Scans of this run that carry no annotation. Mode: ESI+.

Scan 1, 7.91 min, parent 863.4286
m/e        Rel. Int.
---------------------
103.0497   3
116.0658   4
144.0641   3
163.0678   5
218.1037   3
236.0934   4
245.2325   3
279.1523   4
281.2524   3
326.2468   3
352.9495   3
357.8411   3
359.1688   16
359.6657   4
430.0895   3
440.1954   5
440.7023   6
442.2144   5
539.3059   6
563.3087   3
565.2641   3
576.1542   4
637.4235   3
643.9965   3
703.3780   4
820.7877   3
860.0098   4
863.4224   100

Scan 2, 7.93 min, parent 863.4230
m/e        Rel. Int.
---------------------
115.0890   11
116.0723   23
120.0517   10
133.0497   10
143.1158   10
145.1017   9
157.0376   9
160.0872   10
188.1508   11
201.0157   15
239.0416   9
249.1904   11
263.2567   10
465.5404   9
469.6767   12
518.0195   9
577.0154   9
649.8124   9
653.4263   10
662.1414   10
686.7975   10
813.1327   9
818.5166   10
833.1958   10
835.2058   15
835.3035   11
845.8298   11
863.4264   100

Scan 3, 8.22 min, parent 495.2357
m/e        Rel. Int.
---------------------
130.9983   12
136.9913   12
163.0418   10
173.0152   13
178.8699   12
184.0808   13
192.9956   14
196.1491   12
199.0895   12
211.9000   10
217.1156   14
228.9657   10
231.9843   13
245.0585   13
247.0328   12
253.0473   10
271.9576   16
272.9191   10
275.0914   14
275.9330   12
332.0985   10
333.1356   10
366.9904   10
372.0202   11
377.0804   10
409.1591   22
436.7380   10
495.2338   100

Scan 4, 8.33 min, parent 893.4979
m/e        Rel. Int.
---------------------
184.0713   7
212.9663   7
278.1468   6
307.0023   6
313.1997   7
320.9712   6
344.1706   9
363.0772   6
380.1520   12
384.2530   11
408.8905   6
431.6994   6
497.3496   6
514.2027   6
527.2471   7
552.9373   6
557.6696   7
629.6017   7
635.7784   9
650.2283   10
760.9894   6
765.9395   8
772.7561   6
805.6208   10
828.1187   7
843.9459   6
852.7893   8
893.4967   100

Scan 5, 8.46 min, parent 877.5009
m/e        Rel. Int.
---------------------
101.0012   3
176.1518   3
198.9071   3
236.9987   3
258.1331   2
279.0661   3
358.1461   3
366.1318   3
416.4883   3
439.9222   3
498.7208   3
504.8807   3
537.7357   3
541.0513   2
579.0281   3
594.7017   2
616.3365   2
693.0650   2
699.3239   4
705.8063   2
719.1701   3
743.0616   4
761.0828   3
793.6897   2
793.9026   3
807.0098   3
874.2499   2
877.5032   100

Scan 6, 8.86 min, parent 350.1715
m/e        Rel. Int.
---------------------
98.0221    11
115.0421   11
119.0546   15
121.1040   11
123.1166   9
124.1104   92
125.1181   9
126.1264   11
136.0521   100
136.0989   13
138.0478   42
138.0777   7
139.0069   7
142.0924   10
147.0072   8
148.0892   11
160.0318   8
161.1303   8
176.9813   10
189.1079   11
193.9993   8
208.9060   8
212.9691   9
218.1448   14
230.9554   14
247.9301   8
276.0284   11
313.2136   10

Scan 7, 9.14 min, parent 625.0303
m/e        Rel. Int.
---------------------
289.9410   2
331.9531   2
351.9579   3
393.9702   4
413.9720   3
415.9682   4
455.9853   5
475.9922   4
477.9893   8
478.9951   3
540.0042   15
541.0092   4
558.0180   4
622.0281   100
623.0314   33

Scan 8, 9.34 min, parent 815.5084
m/e        Rel. Int.
---------------------
126.0527   7
136.0688   7
148.0312   6
166.0947   6
169.9659   7
177.1057   6
191.1079   5
192.1014   6
196.0696   6
240.1280   5
253.0374   6
273.1652   5
280.8192   6
291.2297   6
321.0565   6
450.8234   6
500.8987   5
581.1732   5
584.0288   6
603.8912   6
631.8685   5
635.7731   5
657.2437   5
664.6353   5
694.7354   5
741.8963   5
751.0554   6
815.5110   100

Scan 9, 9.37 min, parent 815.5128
m/e        Rel. Int.
---------------------
117.9576   4
119.9559   7
127.0369   5
157.0302   4
164.9207   5
209.1102   5
223.1154   5
234.0419   7
248.2039   6
250.9764   4
289.9926   5
291.2346   8
293.2420   5
305.9406   7
399.1668   6
470.8022   6
560.8530   4
647.1240   4
655.0335   4
659.6726   5
675.3611   5
684.0804   5
699.4026   4
722.9759   4
754.2031   6
808.9426   8
812.5773   10
815.5118   100

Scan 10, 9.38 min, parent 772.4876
m/e        Rel. Int.
---------------------
148.0941   12
183.1041   7
251.0426   8
298.2720   7
323.8094   7
341.1561   10
343.8129   11
351.1478   11
376.0074   8
401.8687   10
427.9029   7
446.8050   8
449.9585   7
474.0607   8
501.1614   8
540.8386   8
587.2336   7
606.7630   12
613.9644   8
640.9075   8
676.9536   7
685.4124   7
704.9824   7
727.9038   7
767.4976   7
768.9083   7
769.5281   7
772.4878   100

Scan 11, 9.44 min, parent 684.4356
m/e        Rel. Int.
---------------------
101.0011   4
136.0757   4
164.9256   6
176.9786   4
183.0125   5
186.0836   4
209.8755   3
217.9069   3
226.9749   4
252.0072   4
290.9378   4
342.9466   4
361.2379   4
410.9754   5
416.9789   5
442.7788   4
459.0334   3
461.7382   3
487.8787   4
539.9897   7
594.6863   4
622.0263   49
622.1744   4
623.0319   6
624.0316   4
676.6838   6
680.4286   4
684.4368   100

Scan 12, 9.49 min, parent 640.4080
m/e        Rel. Int.
---------------------
99.0464    16
125.1280   8
129.1048   13
138.0578   7
151.0412   9
161.1303   8
162.0706   10
164.0892   11
186.0728   8
186.0945   8
209.0814   11
225.9487   8
241.0594   11
245.8743   9
261.0376   13
285.0667   9
289.9281   14
311.1233   9
326.0600   11
330.3357   9
393.9559   8
408.1910   8
446.8972   14
461.9564   10
463.8730   9
513.2695   10
553.3251   10
640.4094   100

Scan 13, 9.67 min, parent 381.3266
m/e        Rel. Int.
---------------------
95.0103    12
98.9753    8
111.0363   19
112.0358   9
114.0165   8
124.9347   6
127.0319   10
128.0340   9
129.0454   22
130.0509   7
131.0297   13
145.0418   13
147.0266   8
147.0797   8
151.0364   7
163.0442   9
169.0780   9
180.0098   7
182.9212   6
195.0533   7
213.1260   7
214.1140   7
237.0600   7
250.9040   6
348.2736   6
363.3224   16
365.2925   20
381.3281   100

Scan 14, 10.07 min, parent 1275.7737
m/e        Rel. Int.
---------------------
145.0468   9
162.0750   31
163.0584   20
168.0594   11
182.0860   13
261.0352   32
262.0375   10
262.9119   13
263.2394   16
280.2567   15
365.1149   14
438.0978   10
598.1385   32
599.7604   10
600.1160   12
636.5900   31
637.5873   21
638.5965   16
664.6207   9
678.6356   100
679.6449   36
679.7402   9
680.6597   13
740.4249   10
784.7696   10
844.1603   10
881.7505   9
1275.7887  25

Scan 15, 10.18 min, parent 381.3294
m/e        Rel. Int.
---------------------
95.0055    12
111.0377   30
112.0442   7
129.0470   28
131.0236   8
133.0543   17
136.0387   9
143.0730   10
145.0412   15
147.0379   7
158.9671   9
163.0402   12
170.9863   7
183.0449   14
215.8895   8
220.0727   8
237.0017   9
241.9494   10
243.0175   8
262.8116   9
285.2011   8
289.2042   9
298.3578   7
347.2757   7
363.3244   15
366.3004   8
379.2337   7
381.3279   100

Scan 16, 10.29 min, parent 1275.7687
m/e        Rel. Int.
---------------------
125.0213   10
162.0727   24
163.0832   17
204.0792   11
261.0360   49
293.1023   10
298.2731   26
367.9771   10
375.1287   9
437.0699   20
598.1376   45
599.1357   12
621.7235   11
636.5875   19
637.5898   20
660.6589   11
678.5062   14
678.6384   100
678.7341   10
679.6414   38
680.6360   18
681.7607   9
897.4233   9
944.3629   9
1103.4092  10
1176.3779  9
1193.5713  10
1275.7625  22

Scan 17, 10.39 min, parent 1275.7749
m/e        Rel. Int.
---------------------
162.0775   17
198.9671   7
204.0876   11
261.0367   15
263.2468   8
283.0378   10
339.1120   7
598.1485   24
599.1715   7
636.5927   26
637.5823   10
637.6168   7
642.6593   12
657.0900   6
660.6166   9
664.6345   6
676.6681   7
678.6405   100
679.0598   6
679.3188   6
679.6433   37
680.6396   10
689.0757   6
693.6503   6
696.7015   9
946.3132   7
1027.2698  8
1275.7811  19

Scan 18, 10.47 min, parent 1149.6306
m/e        Rel. Int.
---------------------
162.0744   19
233.2303   12
261.0379   31
262.0450   10
262.2522   9
280.2722   14
325.1560   9
387.6747   8
418.3121   11
437.0782   10
447.5112   8
552.4972   100
552.5912   10
553.4991   31
554.4975   17
556.5103   9
579.2719   9
598.1354   20
664.6104   8
692.6442   14
703.2094   11
795.9933   13
814.7267   9
873.4207   9
946.7965   10
1053.6160  10
1062.4830  11
1149.6228  14

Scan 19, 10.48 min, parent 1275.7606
m/e        Rel. Int.
---------------------
53.9377    8
145.0610   7
162.0757   15
186.0768   12
204.0888   16
229.9533   8
261.0349   30
271.0726   7
320.9105   9
325.1273   10
366.1524   7
393.7982   8
440.4128   10
478.7781   7
598.1384   12
636.5957   23
637.5943   20
653.6601   8
678.4648   8
678.6372   100
679.6403   44
679.7349   7
679.8121   9
680.6437   13
681.6313   7
681.6693   7
1123.2594  10
1275.7726  17

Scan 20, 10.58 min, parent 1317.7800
m/e        Rel. Int.
---------------------
132.0515   11
138.0522   9
163.0618   8
164.0662   10
191.0445   9
204.0899   10
205.0841   12
229.0646   8
298.2800   7
380.0934   9
398.4041   13
424.8929   7
457.1652   7
526.7307   8
589.0992   9
617.2296   7
678.6387   100
679.6360   30
692.7240   10
796.5482   9
859.6013   9
901.0360   9
938.6524   9
1002.6910  10
1046.8171  11
1106.0983  8
1114.6852  8
1313.7894  8

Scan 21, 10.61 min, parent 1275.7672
m/e        Rel. Int.
---------------------
136.1129   8
162.0771   13
163.0695   8
184.0157   7
186.0783   7
204.0849   8
261.0396   14
261.0964   9
280.2645   9
298.2674   16
368.0038   7
445.1043   7
486.1897   7
500.0225   8
566.6644   8
598.1430   14
599.1505   9
636.5989   8
638.5994   8
677.6428   7
678.6405   100
679.6422   31
680.6488   15
791.8475   7
803.2351   7
851.8138   8
900.5593   7
1275.7625  13

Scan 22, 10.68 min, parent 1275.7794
m/e        Rel. Int.
---------------------
133.0495   10
138.0529   10
145.0547   13
162.0774   41
163.0654   10
191.0815   11
203.0489   10
204.0986   15
205.0837   12
261.0386   20
280.2635   14
325.1194   12
366.1432   10
437.0559   10
525.9496   10
598.1425   27
636.5897   33
637.6006   12
660.6357   11
678.6448   100
679.6462   45
680.6511   10
681.6577   10
807.4831   10
879.2059   10
1000.9418  10
1028.3466  10
1275.7727  17

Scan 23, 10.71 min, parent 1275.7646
m/e        Rel. Int.
---------------------
147.0771   7
162.0745   14
162.0933   7
168.0659   7
193.0616   7
207.0708   7
261.0360   23
262.2563   8
263.2404   8
412.3714   7
422.1065   7
548.2759   9
598.1285   17
598.2509   7
599.1656   8
636.5886   24
637.5978   13
638.6136   7
664.6268   7
675.0731   9
678.6387   100
679.6440   53
680.6287   9
682.8428   7
683.2897   7
693.6613   8
840.7944   7
979.2074   7

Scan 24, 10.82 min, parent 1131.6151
m/e        Rel. Int.
---------------------
85.0288    15
105.0801   10
126.0595   11
133.0566   13
162.0750   21
166.1665   9
261.0350   54
262.2504   35
302.0924   13
325.1310   9
338.0998   12
365.1108   12
422.1150   10
435.0812   9
477.8216   10
516.4788   34
517.4744   23
534.4877   100
535.4941   37
536.4908   20
598.1368   44
598.2562   10
783.1545   11
952.5392   15
953.5594   10
988.4821   10
1055.9993  10
1131.6108  29

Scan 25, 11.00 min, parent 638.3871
m/e        Rel. Int.
---------------------
83.0567    12
109.0343   14
116.9977   9
141.9909   10
144.0628   11
147.1148   21
162.0784   19
211.0406   9
260.9975   12
261.0388   52
280.2648   12
281.2692   12
298.2788   13
298.3105   11
337.0240   28
338.0134   13
393.0871   76
394.0852   15
447.7648   9
469.1124   12
525.1808   44
526.1785   13
528.1901   12
581.2427   100
582.2455   36
583.2545   12
617.9927   11
636.5960   12

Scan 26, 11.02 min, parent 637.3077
m/e        Rel. Int.
---------------------
147.1188   9
163.0181   2
189.1641   3
239.0476   7
283.1108   2
295.1060   3
337.0263   42
338.0288   5
393.0871   38
394.0908   6
469.1188   12
470.1212   3
525.1818   42
526.1858   12
581.2454   100
582.2490   34
583.2536   8
637.3062   35

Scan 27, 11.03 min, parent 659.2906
m/e        Rel. Int.
---------------------
96.0523    2
109.0263   3
126.0558   3
128.0572   2
138.0568   7
139.9917   2
144.0641   2
147.1094   2
162.0742   2
164.0597   2
168.0653   5
186.0813   2
204.0886   2
260.0058   2
299.2773   2
316.9001   2
391.1644   5
392.1727   2
394.0868   3
482.4361   3
581.2802   2
582.2452   6
583.2399   4
621.3011   2
639.3196   3
640.3103   2
646.7047   2
659.2903   100

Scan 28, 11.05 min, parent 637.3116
m/e        Rel. Int.
---------------------
147.1181   8
239.0488   7
295.1111   3
337.0267   32
338.0288   4
393.0895   38
394.0925   7
469.1210   8
525.1840   33
526.1873   11
527.1899   2
581.2480   100
582.2508   27
583.2533   6
637.3111   28

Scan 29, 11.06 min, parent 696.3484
m/e        Rel. Int.
---------------------
147.1177   4
239.0463   3
295.1116   2
337.0268   6
393.0883   20
394.0983   4
469.1208   2
525.1809   20
526.1945   4
581.2471   64
582.2508   21
583.2564   9
637.3104   49
638.3094   19
639.3174   5
659.2922   100
660.2870   2
677.3020   3

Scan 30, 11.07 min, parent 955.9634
m/e        Rel. Int.
---------------------
104.0745   4
147.1166   6
204.0861   7
261.0406   4
337.0201   13
393.0884   8
525.1802   25
526.1952   4
580.9715   4
581.2464   89
581.3621   3
582.2516   25
583.2523   4
584.2554   4
585.2986   4
621.3187   4
637.3111   100
638.1827   4
638.3118   45
639.3201   12
640.1557   4
640.3118   4
660.3060   4
677.1613   4
678.6445   15
679.6423   4
951.6149   3
952.6401   4

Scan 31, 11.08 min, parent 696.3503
m/e        Rel. Int.
---------------------
104.0665   3
132.0987   3
133.1052   3
147.1193   4
197.0877   3
240.0443   3
260.0110   3
296.1272   3
337.0281   6
337.1463   3
339.1829   3
350.9613   3
391.1591   3
393.0896   10
394.0909   3
469.1147   4
525.1874   9
526.1846   6
581.2499   58
582.2479   19
582.3879   4
583.2518   3
637.3119   30
638.3225   10
642.4753   3
659.2934   100
659.3698   6
660.3033   6

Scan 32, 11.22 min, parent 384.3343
m/e        Rel. Int.
---------------------
114.0367   10
114.9366   12
126.9688   8
128.0374   8
132.0553   8
143.9272   9
147.0377   9
156.0913   8
163.1143   13
173.0298   8
184.9022   9
191.8665   9
198.9987   8
201.8644   11
217.8917   9
228.1862   8
260.9930   9
284.1204   9
311.9127   9
312.1129   13
313.1394   10
322.1224   8
366.3008   9
382.3263   15
384.3304   100

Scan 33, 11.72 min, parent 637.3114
m/e        Rel. Int.
---------------------
83.0520    11
105.0731   10
115.0519   6
117.0719   8
147.1185   7
161.1382   6
170.1312   6
189.1646   6
239.0486   8
260.9947   15
261.0330   8
271.2078   7
307.1032   9
308.1495   7
336.6576   7
337.0243   22
337.0882   8
339.0368   6
393.0887   64
393.1660   6
393.6921   6
394.0936   13
413.0630   7
422.9984   6
424.3408   7
449.1543   18
525.1930   7
637.3102   100

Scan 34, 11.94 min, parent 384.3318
m/e        Rel. Int.
---------------------
99.0653    8
117.0352   6
117.9576   4
125.0248   6
131.0518   4
132.0489   8
133.9286   4
134.0437   4
135.1071   5
159.1091   5
194.8858   4
216.0261   4
226.0945   5
227.9970   6
236.9521   4
248.1238   4
266.7259   6
286.1618   5
292.8399   8
329.2235   5
344.3375   10
348.8413   5
364.3195   3
366.3046   5
382.3293   10
384.3310   100

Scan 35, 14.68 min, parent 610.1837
m/e        Rel. Int.
---------------------
147.0708   23
149.0453   19
154.9667   15
167.0576   13
191.0752   11
221.0854   30
222.0725   14
222.0913   15
223.0767   12
239.0974   41
266.9989   24
268.9892   13
281.0514   15
282.0532   22
283.0470   12
285.0102   44
286.0131   22
299.0594   54
300.0632   12
326.9685   15
344.9877   13
345.9772   11
355.0704   100
356.0708   30
357.0637   20
400.9785   13
418.9858   16
420.0025   17

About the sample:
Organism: Solanum tuberosum
Acquired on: maXis Impact
Run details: strain: All Red; material: potato tuber; treatment: raw (unprocessed); flesh color: Red; method: C18 reversed-phase, positive polarity, maXis Impact
Data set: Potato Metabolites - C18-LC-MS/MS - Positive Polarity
